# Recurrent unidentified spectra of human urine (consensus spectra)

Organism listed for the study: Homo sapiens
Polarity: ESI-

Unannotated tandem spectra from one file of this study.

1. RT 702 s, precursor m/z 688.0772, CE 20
260.0222 8
311.9484 17
315.9797 4
329.9591 4
413.0656 62
414.0690 7
493.0224 100
494.0255 14

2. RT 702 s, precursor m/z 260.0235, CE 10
180.0663 5
260.0234 100

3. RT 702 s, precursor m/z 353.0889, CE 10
113.0237 2
190.9279 1
262.8580 2
295.1298 29
295.9846 6
296.1333 4
325.0500 4
353.0884 100

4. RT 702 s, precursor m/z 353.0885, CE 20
295.1295 100
295.9842 10
296.1329 13
353.0880 10

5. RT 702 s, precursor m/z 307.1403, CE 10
216.9301 1
307.1398 100

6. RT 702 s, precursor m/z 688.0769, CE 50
93.0327 6
165.0414 13
180.0649 31
216.0262 5
235.9168 5
247.9638 7
250.0019 26
260.0220 9
267.9583 7
294.0308 21
300.9561 5
315.0408 5
321.0178 16
325.0257 8
330.0647 10
336.0415 19
339.0285 30
339.0631 4
353.0443 9
354.0518 21
361.0467 4
369.0752 4
380.0313 33
381.0356 4
395.0549 8
398.0418 100
399.0453 12
413.0654 25

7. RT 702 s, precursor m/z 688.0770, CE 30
260.0220 6
311.9483 12
329.9589 5
398.0419 7
413.0654 100
414.0687 12
493.0224 5

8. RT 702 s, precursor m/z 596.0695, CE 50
79.9559 9
85.0281 5
93.0332 5
113.0230 7
137.0230 13
165.0418 35
180.0653 100
181.0687 7
260.0223 25

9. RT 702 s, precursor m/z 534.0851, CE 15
466.0961 100
534.0841 6

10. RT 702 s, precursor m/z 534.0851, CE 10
466.0962 100
534.0838 63

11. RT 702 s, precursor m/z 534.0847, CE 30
79.9573 13
113.0243 7
386.1394 28
466.0960 100

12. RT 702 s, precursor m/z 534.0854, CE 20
466.0961 100

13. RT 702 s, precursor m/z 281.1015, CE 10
181.0481 1
234.9330 3
263.0907 2
281.1009 100

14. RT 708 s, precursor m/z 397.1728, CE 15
113.0243 2
175.0248 1
221.0821 1
339.1664 2
397.1718 100

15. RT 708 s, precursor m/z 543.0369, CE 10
260.0230 79
261.0263 5
543.0359 100

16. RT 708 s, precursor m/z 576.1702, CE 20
113.0231 6
175.0236 6
194.0447 100
195.0481 6
216.0267 90
217.0303 6
359.1339 9
392.0592 19
400.1370 13
576.1713 12

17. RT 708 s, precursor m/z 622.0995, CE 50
93.0330 8
118.0282 5
150.0546 45
194.0445 13
206.0122 20
215.0126 28
224.0229 9
233.0232 9
243.0328 12
250.0022 100
251.0058 6
263.0340 14
268.0280 5
282.0437 26
289.0132 41
300.0543 13
307.0235 63
308.0259 7
310.0387 23
321.0547 48
322.0579 6
328.0492 5
337.0497 8
339.0653 16
347.0340 7
365.0445 26
383.0551 4

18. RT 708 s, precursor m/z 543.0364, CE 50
79.9560 9
165.0419 45
180.0654 100
181.0688 7
260.0225 14

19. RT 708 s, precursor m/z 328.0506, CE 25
188.0717 100
248.0930 38
268.0287 6
328.0499 10

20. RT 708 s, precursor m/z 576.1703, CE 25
113.0231 13
150.0548 7
175.0236 7
183.1014 8
194.0447 100
195.0481 7
216.0267 95
217.0302 5
359.1337 6
392.0593 8

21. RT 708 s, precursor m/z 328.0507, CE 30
188.0717 100
248.0929 11

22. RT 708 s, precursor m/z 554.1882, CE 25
113.0232 22
150.0549 11
175.0237 10
183.1015 14
193.0343 6
194.0448 100
195.0482 6
247.9643 4
359.1340 12

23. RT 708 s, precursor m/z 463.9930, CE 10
194.0448 1
247.9646 3
420.0024 9
421.0061 1
427.0460 1
463.9921 100

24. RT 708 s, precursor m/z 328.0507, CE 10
188.0716 1
248.0930 5
268.0288 2
328.0500 100

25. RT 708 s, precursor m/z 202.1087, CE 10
158.1186 3
202.1084 100

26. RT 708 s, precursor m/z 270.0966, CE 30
126.9049 8
130.0872 10
158.1186 20
191.0713 5
202.1085 100

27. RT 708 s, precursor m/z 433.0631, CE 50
93.0335 36
118.0287 15
121.0284 37
148.0394 7
149.0472 77
150.0552 59
158.0213 5
170.0214 7
172.0370 47
190.0473 16
194.0450 7
198.0163 94
199.0198 7
216.0269 100
217.0304 7
229.9930 8
234.0250 7
238.0094 49
345.0352 5

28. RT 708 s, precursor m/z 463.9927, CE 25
246.9565 18
247.9644 100
248.9722 5
353.0224 16
375.0041 8
376.0121 48
377.0153 6
420.0021 37
421.0054 6
463.9910 5

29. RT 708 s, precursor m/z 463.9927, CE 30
246.9564 15
247.9643 100
248.9709 5
353.0224 22
375.0042 9
376.0120 20
420.0019 7

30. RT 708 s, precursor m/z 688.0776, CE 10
493.0229 100
494.0262 13

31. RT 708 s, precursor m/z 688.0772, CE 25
260.0222 8
311.9484 19
315.9797 5
329.9589 6
413.0655 100
414.0688 12
449.0270 6
493.0224 27

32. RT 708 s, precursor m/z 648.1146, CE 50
79.9557 9
114.9471 4
165.0415 48
180.0651 100
181.0685 6
186.9320 4
247.9639 8
260.0221 14

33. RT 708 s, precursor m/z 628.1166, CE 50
93.0329 12
121.0278 5
149.0466 14
150.0545 63
172.0364 18
180.0650 5
190.0470 6
194.0444 27
198.0158 37
216.0264 100
217.0298 6
238.0088 60
247.9637 6

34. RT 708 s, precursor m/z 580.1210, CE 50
74.0232 25
93.0331 39
100.0025 18
137.0229 16
150.0546 100
183.0437 12
194.0448 18
216.0265 13
224.0704 16
239.0577 17
240.0655 45
247.9638 13
253.0971 54
255.0528 16
256.0605 27
257.0684 17
258.0758 15
259.0751 12
268.0606 20
269.0923 32
271.1075 25
283.0853 23
284.0556 28
297.0871 50
298.0884 14
314.0808 67
316.0970 75
330.0762 22
332.0920 28
342.0763 36
358.0714 32
360.0866 27
373.1187 28
386.0665 24
389.1138 30
417.1086 22

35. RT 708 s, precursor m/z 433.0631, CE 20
194.0450 30
216.0270 100
217.0305 7
238.0094 13
389.0257 5
433.0624 28

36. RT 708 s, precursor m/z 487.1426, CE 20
419.1537 100
487.1415 28

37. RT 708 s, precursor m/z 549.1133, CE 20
112.9855 42
481.1241 100

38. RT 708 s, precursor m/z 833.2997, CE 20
397.1717 100

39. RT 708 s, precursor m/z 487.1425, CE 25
419.1538 100
487.1416 25

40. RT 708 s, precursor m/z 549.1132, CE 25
112.9855 26
481.1242 100
